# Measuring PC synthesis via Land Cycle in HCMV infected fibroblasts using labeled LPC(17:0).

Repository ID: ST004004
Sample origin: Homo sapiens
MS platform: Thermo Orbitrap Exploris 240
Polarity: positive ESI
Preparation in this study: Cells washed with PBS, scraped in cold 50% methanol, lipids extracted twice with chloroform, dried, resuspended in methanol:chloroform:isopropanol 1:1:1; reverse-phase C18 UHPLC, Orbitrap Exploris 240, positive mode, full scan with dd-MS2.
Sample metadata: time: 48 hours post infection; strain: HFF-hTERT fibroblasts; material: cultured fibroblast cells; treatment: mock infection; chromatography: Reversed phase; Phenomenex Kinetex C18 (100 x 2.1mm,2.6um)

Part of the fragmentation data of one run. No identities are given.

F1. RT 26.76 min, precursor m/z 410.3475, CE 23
104.8465 ... 96.2
134.9367 ... 95.1
228.8946 ... 94.6
299.7078 ... 100.0
327.1518 ... 99.8
347.9362 ... 90.9
402.3968 ... 96.4

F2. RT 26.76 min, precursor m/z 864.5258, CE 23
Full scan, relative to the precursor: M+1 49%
118.1165 ... 44.6
133.0861 ... 100.0
177.7935 ... 45.7
189.0181 ... 42.0
202.0888 ... 71.2
215.8099 ... 37.0
222.9866 ... 40.5
246.0352 ... 46.4
247.2095 ... 52.2
304.3709 ... 36.1
408.9851 ... 41.7

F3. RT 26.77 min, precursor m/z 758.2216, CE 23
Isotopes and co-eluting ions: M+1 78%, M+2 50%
93.9333 ... 3.6
118.9843 ... 3.8
149.0451 ... 8.4
167.0557 ... 7.3
184.0740 ... 9.0
208.7803 ... 4.1
221.0848 ... 10.1
225.0433 ... 11.7
239.0948 ... 17.7
281.0512 ... 20.9
299.0617 ... 100.0
341.0181 ... 8.1
355.0701 ... 38.5
359.0284 ... 30.6
393.7347 ... 3.6
415.0364 ... 39.1
423.0949 ... 3.8
429.0879 ... 52.1
492.2036 ... 3.7
503.1079 ... 50.2
756.6250 ... 4.4
758.2224 ... 5.7

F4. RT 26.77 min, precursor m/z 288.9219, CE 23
64.9288 ... 33.8
90.9767 ... 100.0
104.9520 ... 33.1
173.0066 ... 35.6
179.1502 ... 34.7
220.9347 ... 88.7
244.2277 ... 34.7
247.0477 ... 35.4
256.2635 ... 35.4

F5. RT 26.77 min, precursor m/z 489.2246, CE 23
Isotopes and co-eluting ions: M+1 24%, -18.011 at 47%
76.8906 ... 2.4
85.0084 ... 1.9
105.1368 ... 2.0
252.8286 ... 2.3
302.1682 ... 2.9
328.8561 ... 2.0
379.7960 ... 2.3
489.2251 ... 100.0

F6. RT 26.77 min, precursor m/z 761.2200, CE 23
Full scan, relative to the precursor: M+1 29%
80.9478 ... 26.2
87.9364 ... 13.6
133.0857 ... 17.2
184.0734 ... 100.0
210.9879 ... 10.7
281.0498 ... 20.4
282.0521 ... 14.1
299.0615 ... 32.3
300.0618 ... 16.8
301.0609 ... 16.2
302.0587 ... 16.2
304.8590 ... 11.9
355.0705 ... 18.6
356.0698 ... 14.4
416.0379 ... 11.9
430.0919 ... 17.9
431.0882 ... 20.1
505.1073 ... 19.8
506.1048 ... 27.7

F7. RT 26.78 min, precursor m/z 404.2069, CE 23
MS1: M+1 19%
88.5369 ... 99.3
116.6933 ... 81.2
117.4113 ... 96.0
130.3076 ... 89.5
187.4489 ... 100.0
212.7295 ... 92.1
301.3282 ... 87.2
319.3527 ... 88.7
358.7154 ... 88.1

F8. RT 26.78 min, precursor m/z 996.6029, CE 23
105.0700 ... 100.0
133.0855 ... 49.9
134.9171 ... 55.0
472.6802 ... 61.3
564.0499 ... 62.2
587.9633 ... 57.5
876.6027 ... 69.3

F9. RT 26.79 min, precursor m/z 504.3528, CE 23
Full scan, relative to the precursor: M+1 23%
91.0421 ... 48.4
100.9782 ... 45.5
122.0245 ... 68.3
250.1680 ... 48.0
299.0608 ... 100.0
416.0373 ... 77.1
424.1602 ... 61.5

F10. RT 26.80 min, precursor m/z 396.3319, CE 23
59.0687 ... 37.0
86.9203 ... 35.2
86.9579 ... 28.6
111.8692 ... 28.5
116.1070 ... 69.0
131.9510 ... 34.3
134.1175 ... 100.0
163.0553 ... 32.4
164.8456 ... 30.8
234.0211 ... 34.2
378.3369 ... 73.5

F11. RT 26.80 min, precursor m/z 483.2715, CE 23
78.9413 ... 55.2
89.0594 ... 74.3
93.1280 ... 57.8
133.0858 ... 100.0
158.0200 ... 59.5
159.0905 ... 54.2
181.0311 ... 62.0
467.3583 ... 93.4

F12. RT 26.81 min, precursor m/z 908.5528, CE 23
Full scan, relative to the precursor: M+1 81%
103.0168 ... 53.4
105.0700 ... 100.0
107.8959 ... 50.0
133.0862 ... 77.7
247.2786 ... 51.6
311.0297 ... 55.9
355.0708 ... 84.8
356.0714 ... 60.1
367.1036 ... 54.3
429.0920 ... 67.8
450.0501 ... 55.8
600.3212 ... 66.7

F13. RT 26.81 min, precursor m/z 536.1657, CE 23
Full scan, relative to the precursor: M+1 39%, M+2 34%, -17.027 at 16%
68.9279 ... 19.6
72.0527 ... 21.6
141.1873 ... 17.8
149.0450 ... 26.3
262.8143 ... 17.7
281.0504 ... 33.6
299.0617 ... 100.0
415.0359 ... 46.1
503.1068 ... 30.4

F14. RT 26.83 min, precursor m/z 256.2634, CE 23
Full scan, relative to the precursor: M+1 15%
256.2632 ... 100.0

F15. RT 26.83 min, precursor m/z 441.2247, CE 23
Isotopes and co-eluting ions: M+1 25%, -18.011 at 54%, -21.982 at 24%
51.8125 ... 1.4
59.8147 ... 1.4
63.1339 ... 1.4
76.3539 ... 1.3
93.4050 ... 1.5
130.6228 ... 1.6
147.4085 ... 1.3
154.4622 ... 1.4
208.6682 ... 1.4
251.5513 ... 1.3
441.2244 ... 100.0

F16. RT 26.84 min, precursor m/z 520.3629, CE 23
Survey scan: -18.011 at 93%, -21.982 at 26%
111.1324 ... 94.8
217.2308 ... 100.0
221.1412 ... 97.9
505.8304 ... 94.1

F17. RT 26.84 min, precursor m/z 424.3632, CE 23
376.2530 ... 95.2
383.0971 ... 100.0

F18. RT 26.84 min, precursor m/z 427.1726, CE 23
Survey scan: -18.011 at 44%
59.9697 ... 6.0
121.9897 ... 5.1
325.7595 ... 6.0
376.4248 ... 6.3
424.7241 ... 6.1
427.1729 ... 100.0

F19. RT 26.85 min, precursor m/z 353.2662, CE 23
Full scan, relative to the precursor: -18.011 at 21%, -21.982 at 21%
50.3909 ... 4.8
54.3372 ... 5.2
57.5795 ... 4.3
60.1239 ... 4.6
71.2977 ... 4.7
75.3552 ... 4.4
122.0093 ... 4.3
128.5882 ... 4.7
201.5832 ... 4.1
233.6650 ... 4.4
255.3444 ... 5.0
330.5499 ... 5.1
333.5599 ... 4.9
353.2664 ... 100.0

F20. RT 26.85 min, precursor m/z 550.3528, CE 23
131.0805 ... 91.6
155.1233 ... 82.0
209.2414 ... 100.0
234.0750 ... 78.7
299.8756 ... 89.5
436.5312 ... 96.2

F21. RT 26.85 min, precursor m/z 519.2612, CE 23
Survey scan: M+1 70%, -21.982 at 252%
195.9248 ... 4.8
225.2008 ... 5.0
234.2958 ... 4.6
256.2747 ... 5.6
299.0609 ... 7.9
320.7766 ... 4.4
346.9576 ... 5.2
519.2603 ... 100.0

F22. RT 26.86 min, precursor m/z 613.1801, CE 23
196.9541 ... 30.1
270.7108 ... 30.9
325.7949 ... 25.4
344.4163 ... 31.3
356.0705 ... 62.3
357.0672 ... 81.5
358.0677 ... 100.0
460.3044 ... 31.4

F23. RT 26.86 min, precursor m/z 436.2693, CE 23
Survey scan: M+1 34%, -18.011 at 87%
51.9686 ... 98.2
130.9986 ... 95.0
193.0443 ... 97.6
227.9212 ... 98.5
285.8826 ... 100.0

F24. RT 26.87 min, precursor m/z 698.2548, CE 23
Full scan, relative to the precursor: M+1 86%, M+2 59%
107.9666 ... 36.8
133.9560 ... 27.8
143.1516 ... 30.1
153.0417 ... 29.0
221.0844 ... 62.9
233.1292 ... 33.4
239.0948 ... 63.2
295.1037 ... 100.0
369.1205 ... 65.2
379.0515 ... 30.9
518.9241 ... 37.5
582.2651 ... 31.2
624.7189 ... 31.4
635.9898 ... 32.3

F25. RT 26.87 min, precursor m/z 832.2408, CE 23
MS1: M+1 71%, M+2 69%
107.9669 ... 10.0
160.0468 ... 7.7
221.0854 ... 9.3
239.0957 ... 16.1
249.0034 ... 6.9
281.0522 ... 12.8
294.7971 ... 6.9
294.9985 ... 8.2
299.0609 ... 17.0
348.3529 ... 8.0
355.0699 ... 100.0
359.0305 ... 10.2
373.0813 ... 9.1
415.0370 ... 16.1
429.0892 ... 11.8
486.2813 ... 7.7
551.8082 ... 9.4
584.8286 ... 7.2

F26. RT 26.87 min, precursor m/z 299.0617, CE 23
104.9018 ... 25.5
200.2541 ... 30.8
225.1274 ... 100.0
299.0609 ... 45.7

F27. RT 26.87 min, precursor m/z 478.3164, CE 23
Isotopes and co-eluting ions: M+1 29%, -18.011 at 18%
53.0654 ... 100.0
88.9780 ... 82.4
103.0701 ... 77.1
109.8711 ... 84.3
117.0993 ... 90.1
296.9763 ... 86.5

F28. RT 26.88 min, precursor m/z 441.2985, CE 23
57.9952 ... 9.0
98.9094 ... 9.5
119.1009 ... 9.0
131.9124 ... 8.8
132.9896 ... 8.1
202.7757 ... 10.3
352.9898 ... 8.1
441.2976 ... 100.0

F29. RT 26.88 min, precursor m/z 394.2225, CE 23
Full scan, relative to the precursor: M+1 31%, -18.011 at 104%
70.0870 ... 100.0
94.8802 ... 93.6
103.0708 ... 93.4
134.9971 ... 73.6
136.0635 ... 86.7
139.1562 ... 95.1
209.8638 ... 88.0
225.0849 ... 79.6
376.3676 ... 93.0

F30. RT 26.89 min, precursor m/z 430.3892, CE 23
79.9708 ... 10.9
82.0248 ... 9.6
144.1527 ... 10.8
202.0656 ... 16.4
202.0889 ... 20.7
236.2292 ... 10.2
271.2586 ... 9.6
311.2942 ... 44.7
359.0299 ... 22.9
360.0296 ... 41.4
361.0282 ... 18.3
430.3889 ... 100.0
